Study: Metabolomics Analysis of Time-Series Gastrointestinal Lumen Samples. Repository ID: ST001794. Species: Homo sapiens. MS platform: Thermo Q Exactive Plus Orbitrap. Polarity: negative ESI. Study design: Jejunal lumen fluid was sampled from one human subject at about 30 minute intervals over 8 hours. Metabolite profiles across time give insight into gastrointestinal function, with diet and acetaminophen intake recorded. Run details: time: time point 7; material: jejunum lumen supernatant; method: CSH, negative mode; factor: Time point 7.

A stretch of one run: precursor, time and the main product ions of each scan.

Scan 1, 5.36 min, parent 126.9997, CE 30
113.2379 100

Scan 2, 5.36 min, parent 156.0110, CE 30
156.0110 100
92.0490 46
79.9794 3

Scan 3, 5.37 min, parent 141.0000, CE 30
135.3872 91
118.5175 100

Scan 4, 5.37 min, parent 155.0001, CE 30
73.5886 32
72.9917 100

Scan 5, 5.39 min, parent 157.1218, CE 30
157.1218 100
114.9324 3
113.9247 79
113.0959 4
98.9373 23
96.9750 4
93.0525 14
75.0681 3
75.0073 12

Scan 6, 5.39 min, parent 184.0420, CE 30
184.0420 100
166.0314 11
156.8588 1
94.9785 2
83.0571 1
79.9088 1
76.9684 7

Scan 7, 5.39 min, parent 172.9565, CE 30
172.9564 18
154.9458 100

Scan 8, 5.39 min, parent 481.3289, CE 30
469.4187 83
423.7020 97
391.2328 100
70.0581 76

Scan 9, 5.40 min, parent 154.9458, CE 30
154.9458 100
139.1785 2
89.8979 2
72.9915 6

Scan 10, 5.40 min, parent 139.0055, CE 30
139.0060 23
134.6674 3
131.5721 4
96.9584 100

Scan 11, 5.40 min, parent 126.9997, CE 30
120.8480 80
117.0974 80
110.9447 90
96.9913 87
93.0719 87
80.0974 93
76.0093 100
72.0868 84
71.9337 83

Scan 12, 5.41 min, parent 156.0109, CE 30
156.0110 100
92.0490 47
79.9795 4

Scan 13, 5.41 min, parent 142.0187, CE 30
124.2931 96
95.2537 100
88.3379 74
86.1026 82

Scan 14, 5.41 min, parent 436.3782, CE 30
436.3774 31
354.8658 14
203.1102 4
98.0231 100
70.0282 6

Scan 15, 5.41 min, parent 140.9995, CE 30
78.6592 81
75.1839 100

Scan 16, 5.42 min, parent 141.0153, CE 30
131.0342 90
106.4342 90
71.7567 100

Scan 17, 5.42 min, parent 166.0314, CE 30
159.4133 84
129.6384 98
107.0250 88
94.0200 100

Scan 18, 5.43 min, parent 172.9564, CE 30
172.9564 20
154.9458 100

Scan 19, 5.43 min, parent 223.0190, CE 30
203.1195 6
203.1016 6
158.0793 5
141.0154 100
116.9710 6
72.0346 5

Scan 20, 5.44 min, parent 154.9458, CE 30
154.9458 100
132.8570 1
83.7720 1
72.9914 5

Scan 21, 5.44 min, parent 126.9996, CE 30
95.8649 100

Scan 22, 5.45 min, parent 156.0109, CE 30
156.0110 100
92.0490 49
79.9793 3
78.9718 3

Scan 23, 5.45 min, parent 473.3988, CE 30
473.3978 100
121.1514 4

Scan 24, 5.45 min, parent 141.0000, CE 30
81.7551 99
77.9954 95
73.0257 100

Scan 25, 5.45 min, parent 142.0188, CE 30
95.9283 73
82.0662 100
77.8425 72
77.5874 78

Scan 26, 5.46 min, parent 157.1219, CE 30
157.1217 100
126.8259 3
113.9247 76
98.9376 16
93.0522 6
75.0071 13

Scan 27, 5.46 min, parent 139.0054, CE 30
139.0053 30
96.9584 100
76.8137 4

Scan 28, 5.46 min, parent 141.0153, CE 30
141.0184 100
127.3901 83
120.8109 91
103.4988 91
80.8281 76
78.1626 83

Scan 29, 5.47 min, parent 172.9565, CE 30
172.9564 20
154.9457 100

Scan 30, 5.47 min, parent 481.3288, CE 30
320.6569 68
202.2517 54
105.0032 50
83.0486 100

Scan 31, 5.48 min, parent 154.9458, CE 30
154.9458 100
144.2310 1
129.0507 1
72.9913 4

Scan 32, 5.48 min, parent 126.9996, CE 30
90.9523 89
90.9457 91
76.2070 100

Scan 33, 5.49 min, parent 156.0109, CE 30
156.0109 100
92.0490 47
79.9796 2
78.9715 2

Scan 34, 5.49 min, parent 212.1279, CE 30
156.0110 26
148.1116 100
146.0960 52
141.0000 37
136.0420 25
92.0490 32

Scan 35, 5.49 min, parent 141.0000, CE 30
137.9103 100
110.6340 87
104.3340 89

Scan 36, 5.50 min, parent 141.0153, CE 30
141.0167 100
122.4688 88
115.0876 96

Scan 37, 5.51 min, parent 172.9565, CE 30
172.9563 21
154.9457 100

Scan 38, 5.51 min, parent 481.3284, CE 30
304.2374 36
304.1954 100
302.9359 23
85.9268 19
70.0372 19
70.0324 18

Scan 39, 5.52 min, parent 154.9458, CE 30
154.9458 100
141.9162 1
76.8826 1
72.9909 1

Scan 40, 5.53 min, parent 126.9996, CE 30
100.7386 100

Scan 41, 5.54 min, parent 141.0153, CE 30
138.3769 81
117.2955 100

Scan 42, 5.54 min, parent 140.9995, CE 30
137.7463 100
125.2466 92
99.8431 98

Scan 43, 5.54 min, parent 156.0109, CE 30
156.0109 100
92.0490 44
79.9796 3

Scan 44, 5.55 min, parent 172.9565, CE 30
172.9564 19
154.9458 100

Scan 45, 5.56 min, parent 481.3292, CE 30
404.7856 100
380.2227 88
354.1347 99
192.8160 94
80.9986 84

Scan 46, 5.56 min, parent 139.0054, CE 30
139.0055 26
96.9585 100
78.8368 4
78.3906 4
76.3761 3

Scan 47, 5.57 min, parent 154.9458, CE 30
154.9458 100
88.9707 1
72.9915 4

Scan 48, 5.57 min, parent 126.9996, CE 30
121.7596 100
79.0714 96

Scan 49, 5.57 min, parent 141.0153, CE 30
132.5387 95
98.1764 100
94.2587 87
89.1538 90
86.7139 90

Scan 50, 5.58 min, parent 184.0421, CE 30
184.0421 100
166.0314 9
94.9787 2
87.0589 2
76.9681 7
71.8856 1

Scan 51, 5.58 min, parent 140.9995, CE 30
85.3170 76
84.1730 100

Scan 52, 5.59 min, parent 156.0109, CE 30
156.0109 100
92.0490 48
79.9795 4

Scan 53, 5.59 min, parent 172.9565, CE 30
172.9565 19
154.9458 100

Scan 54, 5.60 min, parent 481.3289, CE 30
391.2348 100
345.5098 31
265.5900 25
201.3267 49
159.8289 23
88.7985 28

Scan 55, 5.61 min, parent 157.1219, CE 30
157.1219 100
155.2038 2
113.9246 70
113.0956 3
98.9374 13
96.9746 5
94.8616 2
93.0519 6
75.0071 5
74.0031 2

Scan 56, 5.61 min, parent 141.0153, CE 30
118.2477 86
114.4367 95
101.1837 100
99.2567 96

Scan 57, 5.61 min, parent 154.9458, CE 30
154.9458 100
153.0473 1
145.8802 1
72.9914 2

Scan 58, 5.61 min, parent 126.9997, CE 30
117.3685 81
90.2792 100
83.5618 78

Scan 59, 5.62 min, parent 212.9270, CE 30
157.0145 13
156.0113 9
149.1151 100
148.1118 10
147.0995 49
142.0034 18
141.0001 16
137.0452 9
136.0422 15
93.0522 14
92.0490 14

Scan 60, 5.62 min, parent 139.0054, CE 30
139.0055 34
96.9585 100
79.7705 4
